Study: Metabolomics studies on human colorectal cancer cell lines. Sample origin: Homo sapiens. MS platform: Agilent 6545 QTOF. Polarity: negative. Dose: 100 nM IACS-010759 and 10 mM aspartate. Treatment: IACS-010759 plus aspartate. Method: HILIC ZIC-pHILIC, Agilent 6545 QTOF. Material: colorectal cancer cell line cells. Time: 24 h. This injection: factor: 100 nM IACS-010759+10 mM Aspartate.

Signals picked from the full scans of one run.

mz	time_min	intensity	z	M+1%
325.539	27.86	4.2e3	-	-
253.035	27.87	3.6e3	-	-
233.940	27.87	2.8e3	-	-
303.564	27.88	2.5e3	-	-
409.923	27.90	2.2e3	-	-
189.031	27.91	6.3e3	-	-
191.035	27.91	2.6e3	-	-
293.911	27.91	2.6e3	-	-
189.047	27.92	3.2e3	-	-
436.110	27.95	6.4e3	1	24
288.971	27.96	3.6e3	-	-
224.020	27.96	2.8e3	-	-
489.092	27.96	2.7e3	-	-
174.971	27.97	6.5e3	-	-
288.949	27.97	6.1e3	-	-
344.063	27.97	4.0e3	-	-
311.902	27.99	2.6e3	-	-
239.157	28.01	1.0e4	-	-
169.098	28.01	2.7e3	-	-
294.894	28.02	3.4e3	-	-
366.926	28.02	2.7e3	-	-
370.876	28.04	4.0e3	-	-
196.920	28.06	2.3e3	-	-
370.889	28.06	2.3e3	-	-
294.538	28.09	2.6e3	2	60
311.905	28.10	3.1e3	-	-
426.076	28.11	2.5e3	-	-
418.098	28.12	4.3e3	-	-
366.928	28.12	2.2e3	-	-
326.032	28.13	6.0e3	-	-
326.051	28.13	3.7e3	-	-
484.903	28.14	8.4e3	-	-
489.091	28.14	2.4e3	-	-
96.990	28.15	5.2e3	-	-
238.146	28.18	3.6e3	-	-
807.990	28.18	2.6e3	-	-
78.977	28.22	2.9e3	-	-
138.936	28.22	2.8e3	-	-
240.143	28.24	3.5e3	-	-
303.546	28.29	2.6e3	-	-
138.937	28.31	2.9e3	-	-
326.051	28.35	3.4e3	-	-
196.921	28.39	2.6e3	-	-
293.911	28.45	3.5e3	-	-
120.053	28.47	5.0e3	-	-
155.962	28.49	7.8e3	-	-
196.921	28.52	2.6e3	-	-
325.540	28.54	2.6e3	-	-
234.922	28.55	9.0e3	-	-
234.939	28.55	4.4e3	-	-
189.048	28.61	2.2e3	-	-
293.911	28.62	3.4e3	-	-
156.946	28.64	1.1e4	-	-
166.070	28.64	2.7e3	-	-
96.990	28.65	4.8e3	-	-
418.099	28.70	3.5e3	-	-
116.941	28.72	8.1e3	-	-
313.929	28.72	4.9e3	-	-
262.144	28.72	3.2e3	-	-
93.034	28.73	1.1e4	-	-
467.138	28.73	1.0e4	1	31
223.188	28.73	9.6e3	-	-
361.999	28.73	9.1e3	-	-
208.934	28.73	8.2e3	-	-
267.179	28.73	6.6e3	-	-
272.979	28.73	6.5e3	-	-
176.912	28.73	6.2e3	-	-
188.997	28.73	6.1e3	-	-
441.124	28.73	6.0e3	-	-
199.006	28.73	5.7e3	-	-
178.994	28.73	5.7e3	-	-
61.989	28.73	5.4e3	-	-
93.047	28.73	5.2e3	-	-
335.038	28.73	5.1e3	-	-
92.996	28.73	4.9e3	-	-
268.162	28.73	4.7e3	-	-
334.543	28.73	4.5e3	-	-
208.951	28.73	4.4e3	-	-
288.907	28.73	4.4e3	-	-
414.124	28.73	4.2e3	-	-
99.926	28.73	4.2e3	-	-
128.997	28.73	4.1e3	-	-
210.929	28.73	4.1e3	-	-
200.985	28.73	3.9e3	-	-
350.881	28.73	3.9e3	-	-
286.931	28.73	3.8e3	-	-
138.985	28.73	3.7e3	-	-
179.009	28.73	3.0e3	-	-
439.976	28.73	2.9e3	-	-
303.543	28.73	2.8e3	-	-
388.891	28.74	9.1e3	-	-
286.910	28.74	8.9e3	-	-
388.966	28.74	8.8e3	-	-
131.006	28.74	8.4e3	-	-
181.006	28.74	7.9e3	-	-
466.867	28.74	7.7e3	-	-
350.859	28.74	7.4e3	-	-
338.993	28.74	6.5e3	-	-
294.981	28.74	6.2e3	-	-
322.976	28.74	5.9e3	-	-
192.911	28.74	5.6e3	-	-
240.178	28.74	5.0e3	-	-
228.990	28.74	4.5e3	-	-
426.078	28.74	4.4e3	-	-
545.104	28.74	4.3e3	-	-
388.989	28.74	4.1e3	-	-
139.998	28.74	4.0e3	-	-
240.996	28.74	3.4e3	-	-
345.000	28.74	3.3e3	-	-
245.003	28.74	3.3e3	-	-
372.972	28.74	3.3e3	-	-
376.855	28.74	3.3e3	-	-
295.002	28.74	3.0e3	-	-
144.992	28.74	2.8e3	-	-
640.831	28.75	1.1e4	1	44
648.816	28.75	1.0e4	1	46
490.802	28.75	1.0e4	1	38
457.856	28.75	9.6e3	-	-
233.942	28.75	9.2e3	-	-
77.970	28.75	7.9e3	-	-
606.853	28.75	7.9e3	-	-
770.794	28.75	7.3e3	1	52
78.968	28.75	6.7e3	-	-
491.853	28.75	6.4e3	-	-
281.000	28.75	6.3e3	-	-
257.942	28.75	5.8e3	-	-
400.862	28.75	4.3e3	-	-
735.768	28.75	4.2e3	-	-
612.787	28.75	4.1e3	-	-
222.983	28.75	4.0e3	-	-
77.981	28.75	4.0e3	-	-
569.838	28.75	3.9e3	-	-
576.820	28.75	3.4e3	-	-
172.006	28.75	3.1e3	-	-
466.892	28.75	2.7e3	-	-
438.989	28.75	2.4e3	-	-
777.779	28.76	1.1e4	-	-
318.888	28.76	1.0e4	-	-
752.784	28.76	9.9e3	1	53
560.803	28.76	9.8e3	1	35
95.992	28.76	9.1e3	-	-
655.796	28.76	9.0e3	-	-
692.816	28.76	8.5e3	1	61
614.838	28.76	8.5e3	1	41
760.765	28.76	8.3e3	1	56
856.755	28.76	7.3e3	1	64
197.958	28.76	6.9e3	-	-
718.809	28.76	6.8e3	1	55
744.802	28.76	6.6e3	1	47
432.883	28.76	6.1e3	-	-
551.821	28.76	6.0e3	-	-
594.774	28.76	6.0e3	-	-
796.787	28.76	5.8e3	1	67
734.772	28.76	5.5e3	-	-
587.852	28.76	5.4e3	-	-
637.784	28.76	5.3e3	-	-
426.082	28.76	4.9e3	-	-
318.907	28.76	4.8e3	-	-
311.920	28.76	4.8e3	-	-
874.765	28.76	4.7e3	1	54
691.819	28.76	4.6e3	-	-
684.821	28.76	4.5e3	-	-
698.803	28.76	4.4e3	-	-
751.787	28.76	4.4e3	-	-
960.726	28.76	4.2e3	1	69
559.807	28.76	4.0e3	-	-
197.975	28.76	3.9e3	-	-
509.870	28.76	3.7e3	-	-
448.846	28.76	3.6e3	-	-
276.930	28.76	3.5e3	-	-
603.814	28.76	3.4e3	-	-
769.795	28.76	3.4e3	-	-
822.778	28.76	3.3e3	-	-
594.823	28.76	3.2e3	-	-
717.809	28.76	3.2e3	-	-
620.825	28.76	3.0e3	-	-
873.763	28.76	2.7e3	-	-
810.840	28.76	2.4e3	-	-
776.781	28.76	2.4e3	-	-
439.898	28.77	1.1e4	-	-
274.900	28.77	8.8e3	-	-
804.772	28.77	8.6e3	1	61
882.750	28.77	7.8e3	1	66
681.791	28.77	7.6e3	-	-
726.794	28.77	6.7e3	1	68
178.910	28.77	6.2e3	-	-
803.775	28.77	5.8e3	-	-
380.926	28.77	5.4e3	-	-
881.752	28.77	5.1e3	-	-
516.854	28.77	4.9e3	-	-
759.769	28.77	4.7e3	-	-
855.758	28.77	4.5e3	-	-
665.828	28.77	4.3e3	-	-
78.978	28.77	4.3e3	-	-
725.799	28.77	4.1e3	-	-
210.900	28.77	4.1e3	-	-
830.764	28.77	3.9e3	-	-
795.788	28.77	3.9e3	-	-
613.839	28.77	3.8e3	-	-
838.744	28.77	3.7e3	-	-
